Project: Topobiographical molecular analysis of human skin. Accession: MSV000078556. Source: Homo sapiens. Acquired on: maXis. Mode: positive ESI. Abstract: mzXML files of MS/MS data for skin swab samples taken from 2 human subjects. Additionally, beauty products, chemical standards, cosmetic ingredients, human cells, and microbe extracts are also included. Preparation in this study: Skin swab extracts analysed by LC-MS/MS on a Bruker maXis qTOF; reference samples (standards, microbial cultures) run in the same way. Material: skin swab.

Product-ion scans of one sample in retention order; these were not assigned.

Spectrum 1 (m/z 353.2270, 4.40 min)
123.085 1.3
123.117 1.2
127.080 1.2
138.901 1.2
144.943 1.5
154.097 1.6
178.105 1.2
188.025 1.5
219.114 1.2
251.072 1.3
329.195 1.3
339.178 1.6
351.212 38.6
353.229 100.0

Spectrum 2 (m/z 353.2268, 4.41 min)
199.059 2.4
251.119 2.8
310.154 2.4
351.213 76.6
353.229 100.0

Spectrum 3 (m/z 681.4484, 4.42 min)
131.087 5.8
229.074 5.8
263.131 5.5
285.103 5.8
337.103 38.2
351.213 73.8
352.217 16.7
353.229 100.0
354.233 15.5
365.134 60.4
366.138 29.4
566.370 6.5
575.949 6.5
679.402 7.3

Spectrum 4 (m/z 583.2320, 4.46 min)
103.057 10.3
126.000 9.1
143.084 33.8
168.106 9.5
239.128 10.6
261.177 9.5
319.691 10.3
345.161 9.5
360.147 9.9
405.203 9.5
580.353 13.3
581.285 17.9
581.362 49.8
583.236 100.0

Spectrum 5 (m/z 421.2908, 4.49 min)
120.088 8.9
125.094 9.2
135.113 8.5
217.143 9.2
221.111 8.9
231.161 10.6
261.112 9.2
271.114 9.6
293.136 8.5
297.678 10.6
325.160 8.9
419.238 19.1
419.273 34.5
421.290 100.0

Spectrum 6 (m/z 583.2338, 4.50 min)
95.051 11.5
127.109 17.1
129.065 11.5
143.085 14.5
193.093 11.5
197.011 12.4
249.143 12.0
523.212 14.1
547.328 13.7
550.299 12.4
580.345 16.7
581.302 13.2
581.366 26.5
583.232 100.0

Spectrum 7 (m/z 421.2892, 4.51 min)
148.025 8.2
205.073 8.2
259.176 8.2
261.108 7.6
314.208 11.4
335.184 7.3
335.235 8.8
357.169 8.2
405.233 9.6
419.160 10.2
419.203 18.1
419.244 21.6
419.276 53.2
421.290 100.0

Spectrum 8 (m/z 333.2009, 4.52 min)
105.033 25.0
106.035 4.7
119.049 5.2
149.059 100.0
150.060 9.7
169.082 4.9
229.098 4.9
252.204 4.9
261.219 5.2
288.171 5.0
295.186 7.2
315.192 5.6
331.188 8.2
333.204 12.4

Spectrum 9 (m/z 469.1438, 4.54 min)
116.104 1.2
149.060 1.8
163.109 1.5
261.109 2.3
267.154 1.3
310.105 1.5
431.240 1.3
433.254 1.7
435.286 1.3
437.258 1.5
449.248 1.6
466.246 1.3
467.253 2.4
469.146 100.0

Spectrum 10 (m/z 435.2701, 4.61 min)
109.099 13.5
125.099 9.8
227.128 49.3
228.128 15.5
229.143 43.2
245.137 17.9
291.146 17.9
319.196 15.5
399.238 59.1
400.242 13.5
401.240 10.8
433.224 19.3
433.253 35.5
435.270 100.0

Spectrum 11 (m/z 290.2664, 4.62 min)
106.087 4.3
254.242 4.2
272.255 6.5
288.288 100.0
290.269 10.3

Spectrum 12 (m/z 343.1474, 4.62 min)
105.033 35.2
106.036 10.4
109.101 5.6
127.078 5.3
139.056 4.6
148.044 5.0
163.075 100.0
164.081 20.8
165.091 6.5
236.167 5.1
240.233 7.3
263.076 6.7
263.199 6.0
309.207 9.9

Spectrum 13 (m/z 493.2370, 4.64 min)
111.041 11.0
117.070 9.9
123.046 9.5
129.058 9.9
201.056 9.5
261.103 11.0
273.166 33.9
358.146 9.9
390.739 10.6
401.219 12.4
473.272 22.6
491.263 18.7
491.294 14.5
493.238 100.0

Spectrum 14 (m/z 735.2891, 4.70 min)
116.061 12.1
125.058 11.3
155.082 9.5
209.133 9.5
227.168 7.7
245.163 7.2
275.199 8.0
299.193 7.5
315.185 9.3
580.002 8.0
610.264 7.7
708.740 7.5
733.337 8.0
735.295 100.0

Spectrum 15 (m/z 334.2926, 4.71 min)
105.034 35.8
145.065 11.0
149.060 100.0
150.062 29.3
155.107 11.4
165.078 11.8
209.078 10.6
277.148 13.8
279.234 13.0
280.262 24.0
298.273 28.5
316.282 96.7
317.288 24.0
334.292 73.6

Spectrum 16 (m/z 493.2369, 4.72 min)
109.064 7.1
111.081 8.0
149.060 7.1
179.030 7.1
205.084 7.7
217.073 7.7
260.095 7.7
306.200 7.4
333.130 8.3
343.185 7.7
351.026 7.4
456.271 7.4
491.293 22.0
493.240 100.0

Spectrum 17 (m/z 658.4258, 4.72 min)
93.064 6.3
260.233 13.4
262.248 7.3
278.243 6.5
280.264 33.6
298.273 20.3
299.278 9.0
316.284 100.0
317.288 26.5
337.104 6.5
345.161 9.0
365.130 7.5
561.130 6.5
656.265 7.3

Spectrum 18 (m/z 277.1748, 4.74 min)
135.083 5.6
147.117 5.6
148.114 5.6
149.094 6.6
177.114 5.6
185.135 5.8
201.166 5.8
217.190 6.3
223.125 5.8
226.165 5.6
258.114 5.6
275.154 6.1
275.275 5.8
277.178 100.0

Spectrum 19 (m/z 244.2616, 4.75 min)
105.073 8.9
127.076 7.6
131.085 7.6
145.081 8.6
151.079 8.2
153.087 8.6
168.075 7.6
171.099 8.2
172.104 7.6
202.157 7.6
211.127 7.9
216.099 10.0
235.080 9.6
244.262 100.0

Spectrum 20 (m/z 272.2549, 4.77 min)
121.106 4.1
132.083 7.4
149.136 3.9
215.031 4.1
216.111 4.1
224.238 16.6
225.239 6.6
226.249 6.0
228.085 3.9
236.236 17.9
237.185 6.9
254.247 100.0
255.250 19.8
272.257 9.3

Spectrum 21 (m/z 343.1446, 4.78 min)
105.033 48.6
147.081 9.4
151.013 6.9
154.080 5.6
162.095 5.1
163.075 100.0
164.078 25.3
169.128 6.9
189.068 8.6
211.130 5.1
212.145 5.1
273.182 9.4
279.195 10.5
311.216 5.4

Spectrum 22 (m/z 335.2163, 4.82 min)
105.033 2.3
133.098 2.2
149.058 8.1
150.062 3.6
177.131 1.6
209.114 1.8
280.226 1.5
293.164 1.4
299.198 1.4
316.284 3.4
317.289 1.5
333.201 7.1
333.254 1.4
335.219 100.0

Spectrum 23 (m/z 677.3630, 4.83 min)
163.073 6.7
255.086 7.1
288.290 8.4
333.205 6.1
335.219 57.4
336.221 24.7
337.102 43.6
365.135 100.0
366.139 9.9
367.142 5.6
367.210 5.4
383.143 6.4
675.324 11.3
675.379 7.2

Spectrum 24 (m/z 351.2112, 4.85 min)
91.051 9.3
129.072 6.3
143.110 5.6
149.028 6.1
151.093 11.0
177.056 5.9
199.110 6.1
215.176 5.9
217.135 6.1
266.996 6.8
317.197 5.9
333.206 6.1
349.194 27.3
351.213 100.0

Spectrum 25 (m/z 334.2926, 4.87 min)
105.034 31.0
105.068 8.9
125.098 7.4
138.127 8.2
149.059 100.0
150.062 9.4
223.099 11.2
273.141 8.7
275.120 7.9
316.283 20.6
317.286 9.2
332.187 8.4
332.315 45.7
334.295 42.4

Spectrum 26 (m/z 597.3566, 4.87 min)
135.083 7.4
162.097 5.6
209.116 5.6
268.056 5.6
281.144 5.6
291.201 5.6
337.065 6.3
340.186 5.8
428.161 6.3
546.496 6.1
563.311 6.5
595.276 6.7
595.344 20.7
597.360 100.0

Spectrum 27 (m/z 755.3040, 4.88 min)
105.072 11.8
123.080 15.1
145.108 11.4
169.098 15.1
195.119 15.5
199.155 11.4
253.161 12.5
304.287 14.0
337.108 16.2
350.717 11.8
455.197 12.5
749.846 11.4
753.425 12.2
755.308 100.0

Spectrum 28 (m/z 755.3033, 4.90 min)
117.070 9.2
141.069 9.5
143.083 9.2
147.114 7.7
157.087 8.5
173.131 8.2
247.128 10.5
253.160 11.0
291.152 8.7
365.132 9.7
409.249 9.2
466.932 9.0
753.376 10.3
755.312 100.0

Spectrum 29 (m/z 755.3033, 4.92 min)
131.083 9.6
179.083 9.9
195.114 10.9
253.160 8.6
271.167 8.6
274.273 8.6
290.162 7.3
299.144 8.4
395.182 11.6
397.207 7.3
455.202 12.2
610.018 7.8
751.360 7.6
755.308 100.0

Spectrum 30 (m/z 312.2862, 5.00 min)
105.032 22.5
109.101 20.6
125.060 13.2
135.116 15.1
137.094 15.7
141.125 14.1
149.060 100.0
151.112 17.2
155.104 24.9
173.116 25.9
195.139 17.5
259.211 27.4
277.216 40.9
278.217 13.2

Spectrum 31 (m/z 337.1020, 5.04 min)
95.047 2.4
146.111 2.4
179.077 2.3
181.084 2.5
275.208 3.0
277.221 2.8
290.108 2.4
293.214 4.5
303.195 2.4
317.203 2.4
319.182 2.5
319.218 3.5
335.221 25.9
337.103 100.0

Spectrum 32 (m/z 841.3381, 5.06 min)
107.049 25.2
131.084 29.2
147.076 12.9
205.099 13.2
209.130 18.2
221.128 18.9
261.174 11.3
279.173 18.2
286.275 12.2
421.200 12.9
481.210 15.2
567.316 12.9
837.479 11.6
841.344 100.0

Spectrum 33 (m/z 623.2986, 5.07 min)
125.095 8.6
209.078 6.7
212.105 5.7
227.130 8.4
303.119 9.0
303.222 5.9
309.200 8.6
337.104 6.7
365.132 7.1
437.223 6.1
461.129 5.9
621.320 10.6
621.369 10.6
623.303 100.0

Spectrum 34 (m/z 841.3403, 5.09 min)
95.052 8.5
105.071 9.0
117.070 9.9
155.078 10.4
179.088 10.1
194.103 8.3
279.172 15.0
335.218 8.8
481.214 10.1
525.323 9.2
541.244 21.2
602.270 12.4
837.407 10.8
841.346 100.0

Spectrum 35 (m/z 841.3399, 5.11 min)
95.049 8.8
107.049 9.3
131.086 11.0
143.084 12.9
165.073 6.7
192.095 8.2
193.098 8.0
222.139 8.8
366.182 6.5
466.786 6.5
481.218 9.7
541.237 9.7
700.325 6.5
841.344 100.0

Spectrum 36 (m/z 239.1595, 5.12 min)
105.033 48.0
109.101 10.3
123.084 7.5
133.103 16.1
147.116 6.9
149.127 6.9
159.966 6.9
163.074 90.8
164.080 17.5
174.085 7.5
177.169 6.9
195.140 13.1
208.243 7.5
239.162 100.0

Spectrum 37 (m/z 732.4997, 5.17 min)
111.116 5.3
118.075 4.0
177.053 4.7
252.262 3.7
270.278 4.8
282.283 7.1
300.283 6.2
316.321 19.0
317.326 7.2
318.299 100.0
319.303 25.2
320.301 4.1
415.207 4.3
437.192 10.7

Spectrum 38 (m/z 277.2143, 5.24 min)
95.087 40.4
107.051 28.3
121.099 38.4
123.118 40.4
135.118 44.4
137.134 31.3
139.110 35.4
173.133 33.3
209.151 48.5
241.193 40.4
257.160 32.3
261.221 69.7
275.159 40.4
277.214 100.0

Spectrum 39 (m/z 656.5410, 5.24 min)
227.125 8.3
278.284 4.9
308.295 35.6
309.296 4.1
326.304 19.8
327.308 4.0
344.315 100.0
345.320 20.1
397.217 4.1
415.232 4.6
453.249 4.4
471.257 4.2

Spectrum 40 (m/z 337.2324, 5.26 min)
105.067 4.1
111.079 3.8
121.064 6.0
147.049 4.1
147.078 3.8
174.048 5.0
200.099 3.6
227.192 3.8
295.234 4.4
306.159 3.9
312.189 4.5
319.183 5.0
335.219 44.6
337.234 100.0

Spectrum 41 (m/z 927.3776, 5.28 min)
129.069 6.7
145.104 10.7
161.097 7.5
171.117 6.7
221.130 6.7
252.135 6.9
453.948 6.9
507.224 6.9
567.259 8.6
599.283 7.1
865.385 10.3
923.001 18.0
924.018 14.9
927.381 100.0

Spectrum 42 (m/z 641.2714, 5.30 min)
107.084 9.1
131.084 8.8
149.060 9.5
199.148 7.1
227.129 9.5
278.215 8.8
331.188 40.3
332.192 8.6
335.214 23.5
337.098 6.9
421.263 7.8
561.283 7.3
581.264 8.2
641.274 100.0

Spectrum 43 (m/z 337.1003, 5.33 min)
195.097 4.5
335.219 100.0
337.104 50.1

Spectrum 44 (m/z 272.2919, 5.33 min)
95.090 7.6
108.997 6.6
139.009 10.1
149.057 5.7
157.087 6.0
171.081 7.9
193.154 6.0
219.072 7.1
235.202 10.4
237.183 8.5
253.225 7.9
257.236 6.3
263.086 8.7
272.293 100.0

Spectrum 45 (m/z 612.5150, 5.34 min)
193.157 11.7
252.264 8.5
264.269 13.4
279.234 9.2
281.247 11.9
282.277 100.0
283.281 28.9
295.227 10.4
299.256 16.7
300.289 98.8
301.294 16.3
579.310 8.3
597.340 9.2
609.320 9.9

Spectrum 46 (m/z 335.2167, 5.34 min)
105.034 2.7
106.037 2.1
149.059 8.3
150.063 8.9
151.064 1.7
185.092 1.0
195.096 1.7
211.062 1.1
229.076 1.2
248.160 1.1
317.210 1.4
319.221 1.3
333.201 8.7
335.218 100.0

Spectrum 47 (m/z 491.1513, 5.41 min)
105.033 9.6
149.060 14.7
179.001 4.2
197.011 4.9
267.052 7.0
327.050 4.4
331.182 3.7
334.096 100.0
335.095 19.7
371.079 10.8
389.087 4.6
475.106 22.2
476.113 4.5
489.280 7.6

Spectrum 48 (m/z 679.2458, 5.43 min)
163.076 5.1
243.094 3.1
337.103 53.4
338.109 15.0
365.135 100.0
365.232 4.2
366.139 32.1
367.143 5.9
677.407 4.1

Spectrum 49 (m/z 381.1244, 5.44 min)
125.100 3.0
133.102 3.0
165.092 4.2
209.155 3.0
239.133 3.1
259.096 4.4
291.194 11.7
329.209 4.3
338.101 4.1
343.263 4.3
347.215 4.6
365.230 8.9
379.195 4.0
381.130 100.0

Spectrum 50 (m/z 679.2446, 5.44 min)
135.113 5.4
337.103 77.7
338.107 4.7
339.103 5.9
349.162 3.9
363.219 3.4
365.135 100.0
366.136 36.6
368.278 4.6
600.344 3.1
676.377 4.5

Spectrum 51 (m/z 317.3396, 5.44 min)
105.034 21.6
106.036 4.3
149.059 100.0
150.063 12.0
245.224 3.3
263.237 4.8
281.251 3.1

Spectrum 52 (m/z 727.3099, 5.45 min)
123.078 5.8
131.083 5.2
145.097 6.2
155.089 9.5
183.116 5.0
219.137 5.5
225.161 14.9
346.226 6.1
411.237 24.8
412.235 10.2
487.226 5.5
602.602 5.2
724.414 5.2
727.314 100.0

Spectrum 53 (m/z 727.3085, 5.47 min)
107.084 7.0
129.069 6.7
131.085 6.8
141.068 7.2
143.083 6.8
151.109 6.7
168.097 5.7
225.163 11.8
285.182 10.8
411.233 10.5
429.221 5.7
539.302 5.5
553.242 8.7
727.311 100.0

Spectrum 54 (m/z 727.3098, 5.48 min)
105.069 9.1
119.088 8.8
129.069 12.8
147.116 9.4
155.086 17.9
169.099 11.2
225.160 10.0
337.104 10.9
337.686 8.8
487.230 9.7
565.301 11.9
712.469 10.9
725.421 21.0
727.314 100.0

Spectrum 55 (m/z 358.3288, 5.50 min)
105.033 45.8
151.107 5.5
163.076 100.0
164.078 18.2
239.170 4.7
239.235 5.2
247.112 3.9
292.299 8.1
303.228 5.0
321.203 4.3
321.241 4.7
322.309 27.3
323.312 7.3
358.325 4.3

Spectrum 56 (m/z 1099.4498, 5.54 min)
167.084 9.6
217.103 8.3
247.150 9.6
477.260 10.2
619.283 12.1
679.317 14.6
680.310 9.4
799.347 8.3
800.359 7.7
859.374 10.6
919.393 15.5
920.400 8.3
1095.492 12.5
1099.457 100.0

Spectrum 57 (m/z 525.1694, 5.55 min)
105.036 13.8
109.101 9.9
121.101 14.5
125.094 10.2
131.085 10.6
143.108 11.7
155.107 12.0
295.191 12.4
339.131 9.5
469.328 9.9
489.351 9.9
505.346 12.7
507.370 11.0
525.175 100.0

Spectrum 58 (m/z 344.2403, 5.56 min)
105.033 43.2
106.035 7.0
107.088 5.6
111.120 5.9
163.076 100.0
164.078 11.2
170.094 4.9
173.136 4.9
175.114 4.7
193.122 55.0
194.126 20.5
291.194 26.1
293.191 4.7
309.205 12.8

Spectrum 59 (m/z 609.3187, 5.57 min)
95.084 5.2
117.072 4.4
125.096 6.6
141.110 4.7
219.084 4.9
249.145 6.4
251.100 4.5
283.161 6.6
403.180 4.5
577.370 4.7
593.359 4.9
606.413 5.7
607.342 12.6
609.323 100.0

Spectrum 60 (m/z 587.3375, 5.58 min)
171.101 18.7
227.126 100.0
243.150 19.4
333.202 30.6
337.105 15.5
381.229 20.2
397.223 37.3
399.235 77.0
400.239 17.9
410.327 33.3
415.227 25.0
551.319 15.5
569.327 58.3
570.333 30.6

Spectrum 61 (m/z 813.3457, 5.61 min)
95.084 7.0
125.096 10.8
129.068 7.2
131.084 8.3
141.067 8.1
166.078 6.6
209.134 9.7
251.179 8.9
453.227 6.8
475.290 7.0
503.328 7.9
513.240 8.1
732.351 9.5
813.351 100.0

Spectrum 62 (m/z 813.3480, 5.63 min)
123.078 9.7
161.095 9.1
182.088 8.5
185.126 13.1
201.090 12.0
209.129 10.8
221.131 11.1
251.177 16.8
414.229 8.5
453.211 11.4
546.324 8.8
733.350 12.0
809.512 10.0
813.349 100.0

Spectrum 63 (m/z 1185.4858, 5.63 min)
195.117 9.9
443.255 9.1
563.300 11.7
825.366 13.6
826.377 10.2
885.388 22.8
886.390 10.2
945.410 15.1
946.403 10.0
1005.427 20.3
1065.466 13.1
1125.482 15.1
1181.532 13.6
1185.494 100.0

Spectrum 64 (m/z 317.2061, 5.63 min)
105.033 33.8
106.036 11.8
115.055 5.5
119.092 5.1
141.128 13.1
149.059 100.0
150.062 9.9
173.120 4.9
234.227 4.9
250.150 5.1
279.229 6.3
298.308 6.8
299.196 5.1
317.209 15.4

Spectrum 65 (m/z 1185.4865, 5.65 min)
383.239 11.5
503.280 11.3
564.299 11.8
705.326 12.5
765.348 19.6
825.359 11.3
885.382 24.0
945.405 22.5
946.421 11.3
1005.437 21.3
1065.442 15.4
1066.445 12.0
1067.454 11.3
1185.491 100.0

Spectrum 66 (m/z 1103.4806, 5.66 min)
173.081 5.2
187.110 5.2
237.127 5.7
268.098 6.8
741.323 5.5
799.342 6.2
919.398 6.5
920.390 4.8
1045.492 5.8
1098.552 5.8
1099.455 11.1
1099.532 6.0
1100.459 6.6
1103.489 100.0

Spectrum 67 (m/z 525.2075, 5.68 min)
141.098 7.4
173.131 4.2
204.149 4.9
205.158 7.2
223.170 4.7
231.127 5.7
346.688 4.4
412.172 4.5
455.343 5.4
473.359 6.4
484.331 4.4
489.340 5.2
523.313 7.6
525.208 100.0

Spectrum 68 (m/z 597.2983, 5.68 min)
95.085 11.5
105.072 13.0
159.085 11.1
245.227 14.5
275.123 14.5
335.072 24.0
337.272 100.0
338.275 37.4
561.281 20.6
561.361 16.0
565.318 12.2
579.290 27.5
581.322 11.8
594.333 13.4

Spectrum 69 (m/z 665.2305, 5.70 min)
196.104 7.9
199.128 6.4
219.128 7.4
331.145 7.2
337.102 72.8
338.105 23.6
349.251 7.4
351.118 100.0
352.122 39.7
353.193 8.7
365.133 7.0
631.415 7.4
663.335 14.9
663.409 13.4

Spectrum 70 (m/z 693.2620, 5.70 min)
117.068 7.9
187.112 6.4
201.122 9.8
351.120 87.2
352.121 16.0
353.226 7.4
365.136 100.0
366.136 31.0
379.243 6.9
391.238 9.5
479.234 6.9
515.262 6.9
690.393 7.6
691.367 11.2

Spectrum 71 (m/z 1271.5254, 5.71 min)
101.058 14.5
221.126 13.5
245.132 13.8
590.322 13.5
972.427 16.2
1031.433 13.1
1032.446 16.6
1091.467 26.6
1151.494 24.8
1152.484 22.4
1211.515 29.7
1212.522 14.1
1268.587 15.9
1271.523 100.0

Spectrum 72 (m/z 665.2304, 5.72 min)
105.069 5.6
149.091 6.1
227.139 6.0
337.104 64.1
338.108 21.3
339.106 5.3
351.120 100.0
352.122 27.1
352.196 4.4
353.110 6.1
407.295 4.5
423.244 4.5
467.315 5.5
663.334 5.2

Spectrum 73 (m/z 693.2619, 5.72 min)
147.110 9.7
167.110 6.6
197.140 6.6
227.060 9.7
337.106 6.8
351.120 45.6
352.120 15.8
365.134 100.0
366.136 34.2
367.139 7.5
381.217 9.7
542.386 6.8
637.394 11.7
690.403 8.0

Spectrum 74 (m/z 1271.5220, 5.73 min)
169.094 10.4
207.120 8.7
529.286 8.5
791.358 8.9
971.425 14.4
1031.446 14.6
1032.437 9.1
1091.476 16.8
1092.466 16.3
1151.486 17.6
1152.491 9.3
1211.505 25.7
1212.512 8.5
1271.529 100.0

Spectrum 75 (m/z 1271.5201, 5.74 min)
469.263 10.6
590.314 10.4
971.424 12.1
1031.452 13.7
1091.460 13.4
1092.458 12.8
1151.480 19.8
1152.486 21.5
1153.499 13.0
1211.508 20.4
1212.516 13.7
1267.587 13.4
1268.576 10.0
1271.529 100.0

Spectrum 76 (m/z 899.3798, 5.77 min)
107.086 10.4
119.085 10.4
132.088 8.4
155.083 7.9
225.090 9.5
277.192 10.2
352.179 7.0
539.265 7.2
597.168 7.0
599.286 8.8
659.314 7.0
699.734 7.7
896.579 9.1
899.388 100.0

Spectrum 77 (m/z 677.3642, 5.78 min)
105.036 4.5
163.076 7.9
177.109 5.1
227.121 5.4
249.109 5.0
333.202 11.2
334.208 7.5
337.104 44.2
338.109 7.0
365.135 100.0
366.137 22.4
369.198 4.5
416.226 4.6
677.364 13.7

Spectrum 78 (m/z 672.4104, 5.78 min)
141.093 16.6
163.077 22.4
193.123 16.6
209.149 17.0
211.135 14.9
315.119 14.9
331.282 27.4
343.155 17.8
365.137 100.0
366.143 19.9
467.307 15.8
469.335 14.9
653.413 15.8
672.410 17.8

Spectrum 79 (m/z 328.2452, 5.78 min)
109.030 50.0
125.096 81.1
127.107 41.4
163.115 50.0
178.094 46.6
197.117 41.4
199.031 44.8
210.120 43.1
223.134 43.1
231.210 44.8
285.278 68.9
291.193 100.0
295.223 58.6
326.236 43.1

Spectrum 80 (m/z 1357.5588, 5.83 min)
231.118 8.2
938.411 10.4
997.445 11.0
1117.476 9.5
1177.494 13.2
1178.501 10.6
1237.526 37.2
1238.514 8.4
1297.552 43.9
1298.536 17.5
1299.560 12.5
1353.598 18.2
1354.603 8.9
1357.569 100.0

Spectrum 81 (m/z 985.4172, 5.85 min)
93.069 7.7
129.073 7.3
131.084 7.7
175.113 7.3
207.117 7.1
211.143 7.1
247.151 7.8
251.142 7.1
303.208 7.5
363.233 7.3
518.335 7.5
565.270 7.5
746.333 6.7
985.422 100.0

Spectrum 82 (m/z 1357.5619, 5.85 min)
271.152 10.8
1057.461 9.5
1058.474 9.7
1117.478 10.1
1118.483 9.3
1177.498 19.2
1178.510 11.0
1237.533 22.4
1238.520 14.7
1297.538 49.4
1298.551 25.9
1354.613 8.8
1355.570 9.1
1357.569 100.0

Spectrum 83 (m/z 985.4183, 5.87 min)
117.069 15.3
131.082 10.9
145.102 9.8
157.100 10.6
169.098 10.6
209.134 10.1
310.306 12.2
363.227 11.9
505.254 17.9
547.371 10.9
566.274 10.6
625.302 11.7
685.322 12.4
985.422 100.0

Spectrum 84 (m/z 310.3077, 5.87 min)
107.085 9.4
109.104 9.4
161.011 9.4
165.091 10.2
167.107 11.3
181.121 9.4
189.076 10.2
193.122 9.4
229.199 9.4
277.221 10.9
280.300 10.2
291.199 13.2
292.306 11.7
310.309 100.0

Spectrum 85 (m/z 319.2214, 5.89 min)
109.101 3.5
121.101 3.5
152.070 3.6
171.102 5.2
187.153 3.5
189.118 3.8
235.108 4.3
245.132 3.5
277.204 3.6
296.701 3.5
301.212 29.2
302.217 8.7
317.204 7.7
319.222 100.0

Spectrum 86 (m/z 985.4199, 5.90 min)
95.084 10.6
111.081 12.8
117.071 18.1
129.068 15.1
132.095 10.9
181.100 11.7
191.081 11.3
207.119 19.6
286.109 12.1
407.194 12.1
565.271 10.6
693.393 11.7
905.421 15.5
985.425 100.0

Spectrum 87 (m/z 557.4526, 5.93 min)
105.069 5.9
119.086 4.7
133.099 5.0
175.147 4.8
187.149 4.0
201.162 3.4
203.177 3.4
280.231 3.9
317.244 3.4
521.435 16.3
522.437 10.1
539.447 21.7
540.448 7.9
557.455 100.0

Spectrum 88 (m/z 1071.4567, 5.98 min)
131.085 5.9
143.086 6.0
217.101 6.3
301.194 7.9
389.250 9.1
449.264 7.6
509.288 6.8
711.334 8.7
831.378 6.8
951.424 6.8
990.460 7.2
1067.509 20.1
1068.509 11.3
1071.463 100.0

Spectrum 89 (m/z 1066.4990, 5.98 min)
192.092 35.5
193.102 18.9
195.117 26.6
205.099 21.3
221.136 24.9
235.146 21.9
245.131 30.2
389.244 27.2
831.379 19.5
858.791 20.7
989.453 37.9
990.465 27.8
1063.589 21.3
1066.507 100.0

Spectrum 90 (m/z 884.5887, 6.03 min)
95.047 9.3
121.065 17.6
213.018 11.0
213.113 9.7
233.188 14.5
321.239 9.3
455.019 9.7
482.303 9.7
493.236 9.3
533.821 11.0
635.914 10.0
749.361 10.0
760.658 10.0
884.592 100.0

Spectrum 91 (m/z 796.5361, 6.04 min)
160.991 8.1
221.122 8.4
227.133 14.2
233.189 23.8
338.154 8.4
451.303 10.5
452.303 9.0
512.563 8.4
627.395 8.7
762.491 9.0
780.525 12.4
793.449 10.5
794.462 8.4
796.538 100.0
